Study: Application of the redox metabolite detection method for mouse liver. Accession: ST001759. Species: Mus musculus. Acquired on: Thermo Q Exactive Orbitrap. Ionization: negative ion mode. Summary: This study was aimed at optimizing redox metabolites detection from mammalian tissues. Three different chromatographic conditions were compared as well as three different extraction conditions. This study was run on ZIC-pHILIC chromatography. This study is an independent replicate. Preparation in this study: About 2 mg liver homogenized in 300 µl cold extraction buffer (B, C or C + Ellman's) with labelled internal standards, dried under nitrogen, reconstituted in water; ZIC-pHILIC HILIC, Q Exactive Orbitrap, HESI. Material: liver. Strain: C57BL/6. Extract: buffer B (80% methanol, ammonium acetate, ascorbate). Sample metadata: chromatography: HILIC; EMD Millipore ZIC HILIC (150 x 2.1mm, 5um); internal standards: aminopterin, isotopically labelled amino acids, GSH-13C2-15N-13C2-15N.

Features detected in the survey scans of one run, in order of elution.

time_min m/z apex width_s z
3.01 124.052 2.1e4 6 -
3.01 795.563 2.0e4 9 -
3.01 153.067 2.0e4 11 -
3.03 122.033 4.2e4 40 -
3.03 160.062 3.9e4 41 -
3.03 381.230 3.5e4 29 -
3.03 297.073 3.4e4 9 -
3.03 107.934 3.1e4 29 -
3.03 173.046 2.5e4 11 -
3.03 174.067 2.1e4 8 -
3.03 297.280 2.0e4 9 -
3.05 298.914 2.3e4 6 -
3.06 166.023 4.0e4 41 -
3.06 116.035 3.1e4 42 -
3.06 93.001 2.2e4 30 -
3.06 740.524 2.1e4 6 -
3.08 118.005 2.9e4 27 -
3.08 894.591 2.8e4 20 -
3.08 154.051 2.7e4 8 -
3.08 170.082 2.6e4 6 -
3.08 221.118 2.4e4 8 -
3.11 205.035 7.4e4 37 -
3.11 269.080 5.5e4 24 -
3.11 150.067 2.5e4 14 -
3.11 220.936 2.4e4 9 -
3.11 132.057 2.3e4 24 -
3.11 417.119 2.3e4 20 -
3.11 127.051 2.2e4 8 -
3.11 157.051 2.0e4 18 -
3.13 158.010 1.1e5 15 -
3.13 153.031 3.7e4 72 -
3.13 414.097 3.7e4 17 -
3.13 134.036 3.1e4 65 -
3.13 233.191 2.3e4 12 -
3.13 452.279 2.1e4 5 -
3.13 849.611 2.0e4 6 -
3.16 186.114 3.8e4 17 -
3.16 125.900 2.9e4 6 -
3.16 186.013 2.9e4 11 -
3.16 162.961 2.3e4 6 -
3.18 220.147 4.4e4 4 -
3.18 164.047 3.1e4 26 -
3.18 223.134 2.8e4 8 -
3.18 283.256 2.8e4 38 -
3.18 182.010 2.6e4 24 -
3.18 260.150 2.5e4 11 -
3.18 125.061 2.5e4 23 -
3.18 253.145 2.2e4 4 -
3.18 124.988 2.1e4 11 -
3.21 327.072 1.2e5 17 1
3.21 259.046 9.3e4 25 -
3.21 367.359 3.7e4 60 -
3.21 146.028 2.6e4 12 -
3.21 83.014 2.6e4 8 -
3.21 94.005 2.3e4 7 -
3.21 265.120 2.2e4 17 -
3.21 127.015 2.2e4 6 -
3.21 165.031 2.1e4 8 -
3.23 130.999 3.2e4 12 -
3.23 280.207 2.6e4 6 -
3.23 154.051 2.2e4 6 -
3.23 236.096 2.1e4 30 -
3.26 143.035 3.7e4 57 -
3.26 231.135 3.1e4 20 -
3.26 283.057 2.9e4 17 -
3.26 180.034 2.3e4 24 -
3.26 276.932 2.0e4 9 -
3.26 119.050 2.0e4 8 -
3.28 188.002 3.6e4 14 -
3.28 125.900 3.2e4 6 -
3.28 201.125 3.0e4 26 -
3.28 201.077 2.6e4 21 -
3.28 145.087 2.6e4 17 -
3.28 251.104 2.5e4 23 -
3.28 152.046 2.3e4 21 -
3.28 141.056 2.1e4 15 -
3.31 124.991 3.5e4 11 -
3.31 119.035 3.2e4 14 -
3.31 96.970 2.5e4 21 -
3.31 261.025 2.4e4 15 -
3.31 159.103 2.3e4 11 -
3.33 404.193 6.1e4 20 1
3.33 213.012 4.1e4 23 -
3.33 176.039 3.6e4 17 -
3.33 313.057 3.1e4 15 -
3.33 764.528 2.6e4 26 -
3.33 270.061 2.4e4 12 -
3.33 203.057 2.4e4 8 -
3.33 121.052 2.0e4 6 -
3.36 191.020 5.8e4 18 -
3.36 74.025 3.6e4 15 -
3.36 125.900 3.6e4 6 -
3.36 373.042 2.8e4 12 -
3.36 184.938 2.8e4 14 -
3.36 233.030 2.4e4 9 -
3.36 97.030 2.3e4 15 -
3.36 119.025 2.3e4 21 -
3.36 231.078 2.1e4 9 -
3.36 156.942 2.0e4 11 -
3.38 248.079 1.4e5 15 -
3.38 212.020 1.0e5 15 -
3.38 203.020 9.6e4 21 -
3.38 194.906 4.7e4 44 -
3.38 220.046 4.5e4 17 -
3.38 72.993 2.8e4 42 -
3.38 72.970 2.6e4 12 -
3.38 86.025 2.5e4 30 -
3.38 227.129 2.4e4 9 -
3.38 225.150 2.4e4 8 -
3.38 93.001 2.4e4 24 -
3.41 188.020 1.2e5 18 -
3.41 149.036 2.7e4 14 -
3.41 211.134 2.4e4 17 -
3.41 271.046 2.2e4 14 -
3.41 144.976 2.2e4 17 -
3.41 160.052 2.0e4 14 -
3.43 113.036 4.7e4 35 -
3.43 139.077 4.0e4 17 -
3.43 207.139 2.9e4 48 -
3.43 163.051 2.4e4 9 -
3.43 155.994 2.1e4 6 -
3.43 117.929 2.1e4 17 -
3.46 142.051 6.7e4 27 -
3.46 337.206 3.3e4 4 -
3.46 94.030 2.5e4 17 -
3.46 159.103 2.2e4 8 -
3.46 123.009 2.1e4 41 -
3.46 231.089 2.0e4 8 -
3.48 156.942 2.9e4 9 -
3.48 165.997 2.1e4 30 -
3.48 166.015 2.0e4 9 -
3.51 179.056 2.2e4 8 -
3.51 822.583 2.2e4 6 -
3.51 250.057 2.1e4 16 -
3.51 236.079 2.0e4 14 -
3.53 71.014 7.1e4 24 -
3.53 173.082 3.8e4 27 -
3.53 125.900 3.3e4 20 -
3.53 176.047 2.7e4 11 -
3.53 490.411 2.4e4 91 -
3.53 164.955 2.1e4 6 -
3.56 99.009 1.0e5 47 -
3.56 229.058 4.3e4 11 -
3.56 155.071 3.2e4 53 -
3.56 182.046 2.7e4 14 -
3.56 395.390 2.2e4 6 -
3.56 157.051 2.1e4 8 -
3.56 213.143 2.0e4 8 -
3.58 169.087 4.8e4 77 -
3.58 96.970 2.9e4 9 -
3.58 141.938 2.7e4 36 -
3.58 75.045 2.6e4 21 -
3.58 94.993 2.6e4 21 -
3.58 105.056 2.4e4 12 -
3.58 199.997 2.3e4 6 -
3.58 293.143 2.0e4 12 -
3.61 161.009 1.4e5 18 -
3.61 335.135 5.4e4 21 -
3.61 91.030 3.0e4 26 -
3.61 159.067 2.9e4 23 -
3.61 184.938 2.6e4 44 -
3.61 227.129 2.5e4 12 -
3.61 114.056 2.2e4 14 -
3.61 154.051 2.2e4 15 -
3.61 156.942 2.1e4 9 -
3.63 153.067 5.4e4 18 -
3.63 162.960 4.8e4 33 -
3.63 96.993 3.9e4 18 -
3.63 154.015 3.8e4 32 -
3.63 169.992 3.3e4 56 -
3.63 169.062 2.3e4 6 -
3.63 172.098 2.2e4 11 -
3.66 393.008 9.9e4 11 1
3.66 165.067 2.9e4 18 -
3.66 185.077 2.1e4 9 -
3.68 96.977 1.1e5 32 -
3.68 284.934 5.0e4 9 -
3.68 145.014 4.5e4 35 -
3.68 269.987 4.5e4 18 -
3.68 107.934 4.0e4 110 -
3.68 371.026 3.1e4 9 -
3.68 125.996 3.1e4 14 -
3.68 180.990 2.7e4 42 -
3.68 141.056 2.3e4 14 -
3.71 185.016 1.1e5 15 -
3.71 131.037 7.8e4 8 -
3.71 135.056 3.9e4 41 -
3.71 252.088 3.4e4 5 -
3.71 156.942 2.8e4 15 -
3.71 133.066 2.7e4 65 -
3.71 138.944 2.7e4 17 -
3.71 127.040 2.6e4 23 -
3.71 294.904 2.6e4 5 -
3.71 149.061 2.5e4 11 -
3.71 159.103 2.2e4 17 -
3.71 130.087 2.2e4 6 -
3.71 163.077 2.1e4 8 -
3.71 150.067 2.0e4 17 -
3.71 273.942 2.0e4 17 -
3.73 257.981 4.2e4 6 -
